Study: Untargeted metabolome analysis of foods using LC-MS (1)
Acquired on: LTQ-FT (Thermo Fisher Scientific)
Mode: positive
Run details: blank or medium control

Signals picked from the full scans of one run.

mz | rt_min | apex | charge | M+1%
1008.716 | 47.64 | 4.0e3 | - | -
613.825 | 47.71 | 5.2e3 | - | -
1088.523 | 47.71 | 3.5e3 | - | -
1090.527 | 47.71 | 3.2e3 | - | -
552.430 | 47.74 | 4.8e3 | - | -
394.594 | 47.74 | 4.1e3 | - | -
460.357 | 47.74 | 3.3e3 | - | -
1086.081 | 47.78 | 3.6e3 | - | -
249.206 | 47.78 | 3.6e3 | - | -
789.175 | 47.81 | 5.4e3 | - | -
266.232 | 47.81 | 3.1e3 | - | -
920.698 | 47.85 | 2.7e3 | - | -
266.232 | 48.03 | 2.5e3 | - | -
789.161 | 48.07 | 4.7e3 | - | -
424.937 | 48.07 | 3.4e3 | - | -
1009.784 | 48.07 | 2.8e3 | - | -
882.754 | 48.18 | 3.6e3 | - | -
1381.043 | 48.21 | 3.4e3 | - | -
789.192 | 48.25 | 4.9e3 | - | -
552.443 | 48.25 | 4.6e3 | - | -
424.959 | 48.25 | 4.0e3 | - | -
394.606 | 48.25 | 4.0e3 | - | -
1104.847 | 48.25 | 3.1e3 | - | -
502.223 | 48.25 | 2.8e3 | - | -
460.372 | 48.25 | 2.7e3 | - | -
249.206 | 48.29 | 3.1e3 | - | -
613.835 | 48.40 | 4.4e3 | - | -
1009.859 | 48.44 | 3.0e3 | - | -
690.545 | 48.47 | 5.6e3 | - | -
987.528 | 48.47 | 2.8e3 | - | -
920.693 | 48.55 | 3.0e3 | - | -
1086.078 | 48.58 | 2.7e3 | - | -
789.171 | 48.66 | 4.6e3 | - | -
910.407 | 48.66 | 3.1e3 | - | -
986.444 | 48.66 | 3.0e3 | - | -
394.600 | 48.70 | 3.8e3 | - | -
249.206 | 48.77 | 3.7e3 | - | -
1087.615 | 48.77 | 2.5e3 | - | -
1314.813 | 48.85 | 3.8e3 | - | -
986.191 | 48.85 | 3.6e3 | - | -
1077.210 | 48.85 | 2.7e3 | - | -
552.443 | 48.89 | 4.0e3 | - | -
613.793 | 48.92 | 5.3e3 | - | -
424.938 | 48.92 | 3.0e3 | - | -
1077.300 | 48.92 | 3.0e3 | - | -
394.586 | 48.92 | 2.6e3 | - | -
989.029 | 48.92 | 2.6e3 | - | -
910.484 | 48.96 | 3.1e3 | - | -
266.232 | 48.96 | 2.6e3 | - | -
552.428 | 49.00 | 5.1e3 | - | -
1380.999 | 49.00 | 3.6e3 | - | -
424.950 | 49.00 | 3.5e3 | - | -
1008.646 | 49.00 | 3.3e3 | - | -
1076.213 | 49.00 | 3.2e3 | - | -
249.206 | 49.00 | 3.0e3 | - | -
198.185 | 49.00 | 2.9e3 | - | -
460.363 | 49.00 | 2.8e3 | - | -
1440.853 | 49.00 | 2.8e3 | - | -
424.944 | 49.03 | 4.3e3 | - | -
394.594 | 49.03 | 3.9e3 | - | -
910.563 | 49.03 | 3.8e3 | 1 | 49
986.026 | 49.03 | 3.3e3 | - | -
912.027 | 49.03 | 3.2e3 | - | -
460.354 | 49.03 | 3.1e3 | - | -
920.695 | 49.03 | 2.9e3 | - | -
502.211 | 49.03 | 2.9e3 | - | -
1080.756 | 49.07 | 3.0e3 | - | -
986.111 | 49.11 | 4.7e3 | - | -
1080.646 | 49.11 | 3.9e3 | - | -
1440.690 | 49.11 | 3.7e3 | - | -
1080.772 | 49.11 | 3.1e3 | - | -
1080.895 | 49.11 | 3.1e3 | - | -
1008.860 | 49.11 | 2.6e3 | - | -
986.274 | 49.14 | 4.1e3 | - | -
1314.704 | 49.14 | 3.8e3 | - | -
1076.119 | 49.18 | 3.5e3 | - | -
552.419 | 49.22 | 4.3e3 | - | -
394.588 | 49.22 | 3.7e3 | - | -
920.682 | 49.22 | 3.4e3 | - | -
1077.577 | 49.22 | 2.9e3 | - | -
1075.667 | 49.29 | 3.5e3 | - | -
988.857 | 49.29 | 2.8e3 | - | -
1039.175 | 49.29 | 2.7e3 | - | -
502.201 | 49.36 | 2.8e3 | - | -
986.026 | 49.36 | 2.7e3 | - | -
1075.940 | 49.40 | 4.8e3 | - | -
552.408 | 49.40 | 3.5e3 | - | -
1075.758 | 49.44 | 3.7e3 | - | -
249.206 | 49.44 | 3.3e3 | - | -
394.592 | 49.44 | 3.2e3 | - | -
1077.298 | 49.44 | 2.9e3 | - | -
789.161 | 49.47 | 4.8e3 | - | -
987.863 | 49.47 | 3.5e3 | - | -
424.936 | 49.47 | 2.7e3 | - | -
613.797 | 49.51 | 6.2e3 | - | -
1183.230 | 49.51 | 3.3e3 | - | -
987.776 | 49.51 | 3.3e3 | - | -
910.490 | 49.51 | 2.6e3 | - | -
1053.196 | 49.55 | 2.7e3 | - | -
1104.811 | 49.55 | 2.7e3 | - | -
912.869 | 49.55 | 2.5e3 | - | -
1078.756 | 49.60 | 3.2e3 | - | -
941.469 | 49.60 | 2.7e3 | - | -
392.287 | 49.63 | 4.4e3 | - | -
1314.481 | 49.63 | 2.9e3 | - | -
266.232 | 49.67 | 2.9e3 | - | -
1009.789 | 49.71 | 2.8e3 | - | -
986.279 | 49.74 | 4.0e3 | 1 | 38
249.206 | 49.78 | 3.8e3 | - | -
910.408 | 49.78 | 3.4e3 | - | -
987.444 | 49.78 | 2.9e3 | - | -
460.367 | 49.78 | 2.9e3 | - | -
552.434 | 49.85 | 5.2e3 | - | -
424.954 | 49.85 | 4.0e3 | - | -
502.215 | 49.85 | 3.1e3 | - | -
989.112 | 49.85 | 2.5e3 | - | -
920.695 | 49.89 | 3.0e3 | - | -
789.172 | 49.93 | 5.2e3 | - | -
552.428 | 49.93 | 5.0e3 | - | -
394.595 | 49.93 | 3.9e3 | - | -
424.948 | 49.93 | 3.8e3 | - | -
1381.009 | 49.93 | 3.5e3 | - | -
460.360 | 49.93 | 2.9e3 | - | -
502.209 | 49.93 | 2.6e3 | - | -
910.330 | 49.96 | 2.7e3 | - | -
266.233 | 49.96 | 2.5e3 | - | -
249.206 | 50.00 | 3.2e3 | - | -
920.714 | 50.04 | 2.8e3 | - | -
910.718 | 50.08 | 3.1e3 | - | -
986.026 | 50.11 | 3.1e3 | - | -
1104.847 | 50.11 | 2.8e3 | - | -
789.189 | 50.15 | 4.7e3 | - | -
394.605 | 50.15 | 3.9e3 | - | -
424.960 | 50.15 | 3.8e3 | - | -
1051.740 | 50.15 | 2.8e3 | - | -
1077.027 | 50.15 | 2.5e3 | - | -
460.374 | 50.15 | 2.5e3 | - | -
990.444 | 50.18 | 2.6e3 | - | -
910.487 | 50.22 | 3.7e3 | - | -
1051.563 | 50.22 | 3.2e3 | - | -
690.547 | 50.26 | 5.8e3 | - | -
986.194 | 50.26 | 5.7e3 | - | -
986.527 | 50.26 | 3.1e3 | - | -
1078.939 | 50.33 | 3.7e3 | - | -
394.601 | 50.33 | 2.6e3 | - | -
1077.393 | 50.37 | 4.1e3 | - | -
1183.532 | 50.37 | 3.4e3 | - | -
1085.997 | 50.37 | 2.9e3 | - | -
266.232 | 50.37 | 2.6e3 | - | -
1381.054 | 50.45 | 3.6e3 | - | -
986.609 | 50.45 | 3.4e3 | 1 | 90
1077.485 | 50.52 | 3.1e3 | - | -
1183.329 | 50.52 | 2.7e3 | - | -
552.421 | 50.56 | 5.0e3 | - | -
1053.288 | 50.56 | 2.6e3 | - | -
1077.121 | 50.59 | 3.4e3 | - | -
789.153 | 50.63 | 4.8e3 | - | -
986.696 | 50.63 | 3.3e3 | - | -
325.210 | 50.63 | 2.5e3 | - | -
424.935 | 50.67 | 3.9e3 | - | -
394.583 | 50.67 | 3.8e3 | - | -
690.495 | 50.67 | 2.9e3 | - | -
920.671 | 50.67 | 2.8e3 | - | -
613.776 | 50.71 | 3.1e3 | - | -
1183.431 | 50.71 | 3.1e3 | - | -
910.409 | 50.75 | 4.3e3 | - | -
986.099 | 50.75 | 2.6e3 | - | -
249.206 | 50.79 | 3.9e3 | - | -
987.773 | 50.79 | 3.9e3 | - | -
989.024 | 50.79 | 3.7e3 | - | -
988.944 | 50.79 | 3.3e3 | - | -
910.565 | 50.83 | 3.2e3 | - | -
1076.302 | 50.83 | 3.0e3 | - | -
1314.925 | 50.83 | 2.8e3 | - | -
845.523 | 50.86 | 2.8e3 | - | -
789.173 | 50.90 | 4.9e3 | - | -
552.428 | 50.90 | 4.6e3 | - | -
920.695 | 50.90 | 2.6e3 | - | -
1078.755 | 50.90 | 2.6e3 | - | -
1104.825 | 50.90 | 2.6e3 | - | -
910.332 | 50.94 | 3.3e3 | - | -
1183.230 | 50.97 | 4.2e3 | - | -
424.957 | 50.97 | 3.5e3 | - | -
841.121 | 50.97 | 3.3e3 | - | -
991.690 | 50.97 | 2.8e3 | - | -
957.118 | 50.97 | 2.6e3 | - | -
1316.703 | 50.97 | 2.6e3 | - | -
552.439 | 51.04 | 4.5e3 | - | -
986.611 | 51.07 | 2.7e3 | - | -
987.694 | 51.10 | 3.8e3 | - | -
1080.300 | 51.14 | 3.0e3 | - | -
482.099 | 51.14 | 2.7e3 | - | -
1053.015 | 51.18 | 3.4e3 | - | -
987.861 | 51.18 | 3.1e3 | - | -
613.797 | 51.21 | 5.9e3 | - | -
789.162 | 51.21 | 5.2e3 | - | -
552.418 | 51.21 | 4.3e3 | - | -
460.351 | 51.21 | 2.7e3 | - | -
502.202 | 51.21 | 2.5e3 | - | -
1183.031 | 51.24 | 3.3e3 | - | -
985.944 | 51.24 | 3.3e3 | - | -
941.597 | 51.24 | 2.6e3 | - | -
986.027 | 51.27 | 3.0e3 | - | -
910.563 | 51.30 | 4.7e3 | - | -
1076.030 | 51.30 | 4.0e3 | - | -
910.641 | 51.30 | 3.2e3 | - | -
1051.830 | 51.30 | 3.1e3 | - | -
1077.303 | 51.33 | 4.6e3 | - | -
424.944 | 51.33 | 3.6e3 | - | -
394.591 | 51.33 | 2.8e3 | - | -
990.606 | 51.33 | 2.6e3 | - | -
1075.758 | 51.36 | 5.8e3 | - | -
1075.667 | 51.36 | 4.0e3 | - | -
1316.478 | 51.36 | 3.1e3 | - | -
987.526 | 51.39 | 5.2e3 | - | -
910.332 | 51.39 | 4.8e3 | - | -
249.206 | 51.39 | 3.7e3 | - | -
1381.006 | 51.39 | 3.6e3 | - | -
911.563 | 51.39 | 3.5e3 | - | -
520.461 | 51.39 | 2.6e3 | 2 | 60
1076.121 | 51.42 | 5.4e3 | - | -
1078.755 | 51.42 | 4.0e3 | - | -
266.232 | 51.42 | 3.0e3 | - | -
910.486 | 51.48 | 3.5e3 | - | -
1315.038 | 51.51 | 3.1e3 | - | -
1183.433 | 51.51 | 3.1e3 | - | -
1156.918 | 51.55 | 3.1e3 | - | -
1183.532 | 51.55 | 3.0e3 | - | -
1158.312 | 51.55 | 2.6e3 | - | -
789.192 | 51.58 | 5.1e3 | - | -
424.953 | 51.58 | 4.4e3 | - | -
987.442 | 51.58 | 4.2e3 | - | -
394.603 | 51.58 | 4.0e3 | - | -
1184.929 | 51.58 | 4.0e3 | - | -
1445.643 | 51.58 | 3.5e3 | - | -
502.220 | 51.58 | 3.0e3 | - | -
460.367 | 51.58 | 2.9e3 | - | -
1075.486 | 51.58 | 2.7e3 | - | -
1080.207 | 51.58 | 2.6e3 | - | -
1075.575 | 51.61 | 4.3e3 | - | -
1314.590 | 51.61 | 3.7e3 | - | -
1078.849 | 51.61 | 3.0e3 | - | -
957.119 | 51.61 | 2.9e3 | - | -
690.508 | 51.64 | 5.0e3 | - | -
911.640 | 51.64 | 3.4e3 | - | -
985.943 | 51.64 | 3.3e3 | - | -
1076.303 | 51.64 | 2.9e3 | - | -
690.553 | 51.67 | 6.0e3 | - | -
613.792 | 51.71 | 4.2e3 | - | -
911.948 | 51.74 | 3.6e3 | - | -
987.359 | 51.74 | 2.6e3 | - | -
1316.476 | 51.78 | 3.3e3 | - | -
520.336 | 51.78 | 2.6e3 | - | -
1314.480 | 51.81 | 4.0e3 | - | -
988.691 | 51.81 | 2.6e3 | - | -
986.277 | 51.85 | 5.8e3 | - | -
910.795 | 51.85 | 2.9e3 | - | -
1051.923 | 51.85 | 2.8e3 | - | -
1077.567 | 51.85 | 2.7e3 | - | -
986.109 | 51.91 | 4.9e3 | 3 | 98
552.423 | 51.91 | 4.7e3 | - | -
394.592 | 51.91 | 4.1e3 | - | -
789.166 | 51.94 | 5.2e3 | - | -
424.946 | 51.94 | 4.1e3 | - | -
1380.994 | 51.94 | 3.9e3 | - | -
502.205 | 51.94 | 3.1e3 | - | -
460.358 | 51.94 | 3.1e3 | - | -
986.181 | 51.94 | 3.0e3 | - | -
1104.812 | 51.94 | 2.5e3 | - | -
910.716 | 51.98 | 3.1e3 | - | -
1156.615 | 51.98 | 2.8e3 | - | -
987.440 | 52.01 | 3.6e3 | - | -
1314.925 | 52.01 | 3.3e3 | - | -
960.955 | 52.01 | 2.8e3 | - | -
920.690 | 52.01 | 2.8e3 | - | -
910.636 | 52.04 | 4.5e3 | - | -
394.597 | 52.04 | 3.5e3 | - | -
1076.213 | 52.07 | 4.0e3 | 1 | 98
1183.633 | 52.07 | 3.2e3 | - | -
249.206 | 52.07 | 3.0e3 | - | -
1156.917 | 52.10 | 2.7e3 | - | -
1075.939 | 52.13 | 5.8e3 | - | -
789.181 | 52.13 | 5.2e3 | - | -
986.526 | 52.13 | 4.4e3 | - | -
424.958 | 52.13 | 4.2e3 | - | -
911.641 | 52.13 | 3.2e3 | - | -
910.178 | 52.13 | 2.8e3 | - | -
988.859 | 52.13 | 2.5e3 | - | -
613.833 | 52.17 | 6.1e3 | - | -
912.949 | 52.17 | 3.1e3 | - | -
1315.256 | 52.17 | 2.5e3 | - | -
990.437 | 52.20 | 2.6e3 | - | -
394.588 | 52.26 | 3.2e3 | - | -
424.940 | 52.26 | 3.0e3 | - | -
266.232 | 52.26 | 2.5e3 | - | -
913.103 | 52.26 | 2.5e3 | - | -
1077.121 | 52.30 | 3.8e3 | - | -
986.267 | 52.30 | 3.6e3 | - | -
987.526 | 52.30 | 3.3e3 | - | -
1381.004 | 52.36 | 3.7e3 | - | -
1077.485 | 52.36 | 3.5e3 | - | -
920.688 | 52.36 | 2.7e3 | - | -
460.353 | 52.36 | 2.6e3 | - | -
502.203 | 52.36 | 2.5e3 | - | -
394.603 | 52.39 | 3.9e3 | - | -
1053.195 | 52.39 | 3.0e3 | - | -
910.718 | 52.39 | 2.7e3 | - | -
516.971 | 52.42 | 5.2e3 | - | -
249.206 | 52.42 | 3.6e3 | - | -
1077.576 | 52.42 | 3.2e3 | - | -
1076.303 | 52.42 | 3.1e3 | - | -
1156.817 | 52.42 | 3.0e3 | - | -
1080.302 | 52.42 | 2.7e3 | - | -
987.778 | 52.45 | 3.3e3 | 1 | 51
266.232 | 52.45 | 2.7e3 | - | -
552.447 | 52.48 | 5.7e3 | - | -
987.357 | 52.48 | 4.1e3 | - | -
1183.131 | 52.48 | 3.1e3 | 2 | 91
1039.086 | 52.48 | 2.8e3 | - | -
920.718 | 52.51 | 3.0e3 | - | -
1156.714 | 52.51 | 2.7e3 | - | -
1104.850 | 52.51 | 2.7e3 | - | -
1156.916 | 52.55 | 3.7e3 | - | -
1075.480 | 52.55 | 3.6e3 | - | -
460.361 | 52.55 | 3.0e3 | - | -
1085.998 | 52.55 | 2.8e3 | - | -
249.206 | 52.58 | 3.4e3 | - | -
424.956 | 52.58 | 3.2e3 | - | -
986.611 | 52.61 | 5.2e3 | - | -
1051.833 | 52.61 | 2.9e3 | - | -
987.442 | 52.64 | 2.8e3 | - | -
1039.219 | 52.64 | 2.8e3 | - | -
1183.332 | 52.67 | 3.6e3 | - | -
1051.654 | 52.67 | 2.6e3 | - | -
988.944 | 52.70 | 2.5e3 | - | -
910.410 | 52.76 | 3.8e3 | - | -
1314.474 | 52.80 | 4.5e3 | - | -
424.944 | 52.80 | 3.9e3 | - | -
1156.818 | 52.80 | 3.2e3 | - | -
910.255 | 52.80 | 2.7e3 | - | -
1075.666 | 52.83 | 5.6e3 | - | -
789.165 | 52.83 | 5.4e3 | - | -
552.425 | 52.83 | 5.0e3 | - | -
394.592 | 52.83 | 3.4e3 | - | -
460.355 | 52.83 | 2.8e3 | - | -
1104.816 | 52.83 | 2.7e3 | - | -
424.938 | 52.86 | 4.0e3 | - | -
460.349 | 52.86 | 3.1e3 | - | -
911.948 | 52.86 | 2.7e3 | - | -
1078.756 | 52.86 | 2.6e3 | - | -
1183.631 | 52.89 | 3.0e3 | - | -
987.609 | 52.93 | 4.8e3 | - | -
845.452 | 52.93 | 3.5e3 | - | -
1316.589 | 52.93 | 3.2e3 | - | -
920.683 | 52.93 | 2.8e3 | - | -
325.210 | 52.93 | 2.8e3 | - | -
1183.732 | 52.93 | 2.7e3 | - | -
1054.740 | 52.99 | 2.7e3 | - | -
910.329 | 53.02 | 4.0e3 | - | -
987.693 | 53.05 | 3.7e3 | - | -
249.206 | 53.09 | 3.6e3 | - | -
987.945 | 53.09 | 3.0e3 | - | -
789.186 | 53.09 | 2.6e3 | - | -
789.151 | 53.12 | 5.2e3 | - | -
910.564 | 53.12 | 4.4e3 | - | -
911.795 | 53.12 | 2.8e3 | - | -
1051.742 | 53.12 | 2.5e3 | - | -
986.194 | 53.15 | 4.3e3 | - | -
1078.661 | 53.15 | 3.6e3 | - | -
249.206 | 53.18 | 2.8e3 | - | -
1051.832 | 53.21 | 3.8e3 | - | -
610.564 | 53.21 | 3.6e3 | - | -
1184.933 | 53.24 | 3.1e3 | - | -
1183.533 | 53.28 | 5.1e3 | - | -
199.988 | 53.28 | 3.4e3 | - | -
987.360 | 53.28 | 3.1e3 | - | -
1285.128 | 53.28 | 3.0e3 | - | -
920.695 | 53.28 | 2.9e3 | - | -
502.203 | 53.28 | 2.5e3 | - | -
450.503 | 53.28 | 2.5e3 | - | -
613.823 | 53.31 | 5.9e3 | - | -
1051.924 | 53.31 | 2.6e3 | - | -
424.957 | 53.34 | 4.4e3 | - | -
910.639 | 53.34 | 4.2e3 | - | -
1183.332 | 53.37 | 4.8e3 | - | -
1314.813 | 53.40 | 2.7e3 | - | -
987.777 | 53.47 | 4.5e3 | - | -
1077.030 | 53.47 | 3.1e3 | - | -
789.177 | 53.51 | 5.0e3 | - | -
552.432 | 53.51 | 4.3e3 | - | -
424.951 | 53.51 | 4.1e3 | - | -
394.598 | 53.51 | 3.8e3 | - | -
249.206 | 53.51 | 3.7e3 | - | -
987.525 | 53.51 | 3.6e3 | - | -
266.232 | 53.51 | 3.1e3 | - | -
460.364 | 53.51 | 3.0e3 | - | -
1314.481 | 53.51 | 2.9e3 | - | -
502.214 | 53.51 | 2.8e3 | - | -
986.027 | 53.54 | 5.0e3 | - | -
394.586 | 53.57 | 3.5e3 | - | -
